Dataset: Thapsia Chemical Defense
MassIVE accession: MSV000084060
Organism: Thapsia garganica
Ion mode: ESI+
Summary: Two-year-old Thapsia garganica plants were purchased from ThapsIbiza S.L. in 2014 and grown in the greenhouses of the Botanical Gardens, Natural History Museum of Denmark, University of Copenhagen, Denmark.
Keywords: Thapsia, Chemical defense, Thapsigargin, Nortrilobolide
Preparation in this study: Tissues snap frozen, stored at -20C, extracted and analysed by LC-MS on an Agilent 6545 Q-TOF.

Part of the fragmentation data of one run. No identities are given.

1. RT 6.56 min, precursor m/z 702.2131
133.0846 18
221.0862 14
223.0627 41
281.0519 35
297.0829 67
341.0180 67
355.0717 78
371.1019 100
429.0876 93
445.1196 48
519.1370 14
522.2157 16
573.4873 33
684.5222 12

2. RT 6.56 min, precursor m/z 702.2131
45.0337 21
73.0470 100
147.0645 14
161.1313 14
207.0303 39
216.1465 13
221.0816 13
223.0641 41
266.9973 44
281.0491 37
324.9835 11
341.0173 46
355.0682 40
356.0676 13

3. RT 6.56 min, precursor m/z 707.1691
136.9615 1
415.2961 2
463.9764 2
465.2390 3
649.6795 2
703.1718 2
704.9028 3
707.1674 100

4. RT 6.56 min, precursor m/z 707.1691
186.2175 1
365.2216 2
434.2973 2
449.1137 2
634.2523 8
634.2966 2
675.2332 4
703.1294 3
703.3273 1
704.2441 1
705.1649 2
707.1694 100

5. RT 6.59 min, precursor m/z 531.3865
90.0625 8
195.1308 1
305.1568 20
305.2091 1
305.2506 1
363.1583 3
363.4348 4
368.2490 1
528.1153 3
531.3888 100

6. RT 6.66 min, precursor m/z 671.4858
119.0820 22
351.2144 8
418.2672 21
531.3668 27
542.3965 100
543.1759 13
553.3869 14
555.4004 18
571.3956 25
582.3785 13
583.3974 26
653.4703 19
655.4887 12
671.4917 49

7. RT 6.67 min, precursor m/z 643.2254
82.1160 1
270.1692 1
277.2237 3
387.2130 4
507.4006 2
508.4019 7
639.7842 1
640.3350 1
643.2256 100

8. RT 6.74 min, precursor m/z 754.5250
43.0161 7
60.0439 67
101.0685 11
102.0912 100
754.5233 3

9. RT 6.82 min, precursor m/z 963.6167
77.0378 14
95.0840 8
102.0891 15
131.0823 7
186.2207 9
307.2290 7
337.2367 2
445.2570 7
571.0815 3
597.2466 11
751.4792 8
843.4525 2
896.1709 3
963.6188 100

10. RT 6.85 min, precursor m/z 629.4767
95.9303 10
316.1940 18
357.2394 82
357.3144 4
533.4497 30
533.4961 4
559.3855 21
629.4838 100

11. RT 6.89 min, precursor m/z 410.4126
185.0975 13
186.2216 100
187.2223 87

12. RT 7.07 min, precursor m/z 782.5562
60.0442 29
97.1006 4
101.0691 6
102.0915 100
103.0934 6
187.2217 3
413.2361 4
782.5560 89

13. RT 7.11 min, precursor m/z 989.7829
102.0910 2
321.9304 1
449.8446 2
573.6377 1
663.2537 2
693.2695 5
983.6926 1
986.7627 3
987.6326 1
989.7827 100

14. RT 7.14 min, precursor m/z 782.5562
60.0442 37
101.0698 4
102.0914 100
782.5566 79

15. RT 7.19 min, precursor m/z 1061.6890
155.1064 19
247.1650 21
696.4091 16
701.3874 19
751.4753 38
837.5073 17
933.6061 48
935.5807 51
975.6157 99
992.6061 18
1015.6525 58
1043.6824 26
1044.6693 20
1061.6885 100

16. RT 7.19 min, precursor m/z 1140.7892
60.0441 100
60.0831 4
88.0739 6
101.0694 10
102.0902 16

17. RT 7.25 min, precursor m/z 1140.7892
60.0437 24
102.0915 35
271.1987 1
1140.7969 100

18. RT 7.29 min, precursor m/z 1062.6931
229.1564 19
409.9384 29
722.4083 16
826.5095 14
934.6091 14
935.5923 13
936.5873 21
974.6328 13
975.1270 15
976.6154 71
977.6246 13
1016.6426 70
1044.6832 32
1062.6898 100

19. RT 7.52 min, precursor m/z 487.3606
305.9741 5
487.3600 100

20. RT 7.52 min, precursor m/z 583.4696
119.9699 6
120.1362 1
120.1589 1
305.1717 15
371.2292 1
394.7918 1
579.9023 1
580.2273 1
583.4685 100

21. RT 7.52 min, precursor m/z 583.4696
287.1638 2
298.0672 2
305.1716 74
306.1752 9
491.3496 3
583.4678 100

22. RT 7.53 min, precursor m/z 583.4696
45.0321 6
89.0562 27
171.1160 46
193.7780 30
287.1569 18
287.7603 14
305.1725 100
305.2601 3
306.1729 14
306.2046 3
325.9359 4
481.2255 24

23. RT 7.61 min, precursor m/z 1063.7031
102.0906 5
186.2198 13
785.0575 3
881.5676 8
935.6125 5
936.6172 2
936.7928 3
945.0029 3
976.6790 2
1010.7477 3
1017.6709 7
1045.6835 4
1057.3151 2
1063.7009 100

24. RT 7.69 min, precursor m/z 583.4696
97.0982 30
117.0691 14
186.1455 6
304.8506 10
305.1728 100
315.1935 20
450.4051 19

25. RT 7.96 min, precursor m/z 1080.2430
101.0696 10
105.0686 1
342.7037 1
373.1015 2
424.7627 1
445.3066 1
549.0187 1
643.4800 2
797.4799 3
847.6511 1
872.4725 1
1043.7491 1
1073.5109 2
1080.2408 100

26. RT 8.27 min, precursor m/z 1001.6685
73.0468 1
79.0517 1
95.0856 1
475.2604 1
723.4441 10
724.4394 1
751.4736 4
995.6545 1
1001.6677 100

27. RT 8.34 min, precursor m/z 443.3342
146.9249 4
443.3344 100

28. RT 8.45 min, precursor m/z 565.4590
125.1335 42
137.8875 79
161.1311 100
161.1771 10
287.1636 29
367.0803 16
385.3018 24
385.3232 7
491.3120 38
491.3506 7

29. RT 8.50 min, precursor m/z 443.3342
349.1176 24
443.3282 100

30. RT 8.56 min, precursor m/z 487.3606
305.1595 8
487.3625 100

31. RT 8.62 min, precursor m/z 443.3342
261.1293 10
443.3349 100

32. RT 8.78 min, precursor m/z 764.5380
60.0441 31
101.0707 5
102.0910 100
764.5374 42

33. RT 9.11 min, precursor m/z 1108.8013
60.0437 14
102.0907 100
102.1290 3
103.0887 7
1108.8041 42

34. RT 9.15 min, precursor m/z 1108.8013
60.0438 39
102.0912 100
102.1421 4
1108.8030 77

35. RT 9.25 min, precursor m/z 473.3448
470.5044 2
473.3463 100

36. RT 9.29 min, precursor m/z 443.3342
261.1287 16
443.3327 100

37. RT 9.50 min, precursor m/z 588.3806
43.0152 4
60.0438 49
102.0913 100
103.0931 5
431.2349 3
588.3740 9

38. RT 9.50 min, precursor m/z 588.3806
60.0438 100
60.0828 4
101.0681 8
102.0908 92
102.1380 3
177.1116 10
246.1569 6

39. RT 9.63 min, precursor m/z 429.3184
165.0905 65
429.3155 100

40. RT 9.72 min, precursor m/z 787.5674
60.0442 100
60.0822 4
102.0911 96
102.1401 3
103.0945 12

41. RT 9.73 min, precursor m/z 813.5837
60.0440 51
61.0474 4
102.0911 100
102.1293 5
103.0945 18
813.5844 23

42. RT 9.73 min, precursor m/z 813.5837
60.0441 91
60.0826 4
61.0465 6
102.0913 100
102.1398 3
103.0945 15
601.4480 7

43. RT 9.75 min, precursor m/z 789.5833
60.0433 39
60.0640 3
61.0399 4
69.0439 4
102.0907 100
102.1384 4
103.0940 14
489.3573 5
492.3669 10
575.4932 4
596.4656 3
614.4812 9
746.4611 10
789.5829 23

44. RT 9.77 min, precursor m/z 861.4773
329.0264 1
345.0201 3
576.5041 1
583.2532 10
583.6569 2
584.2455 2
584.2973 1
585.4135 2
603.2247 3
605.2351 13
671.3296 2
767.1711 1
794.3392 2
861.4772 100
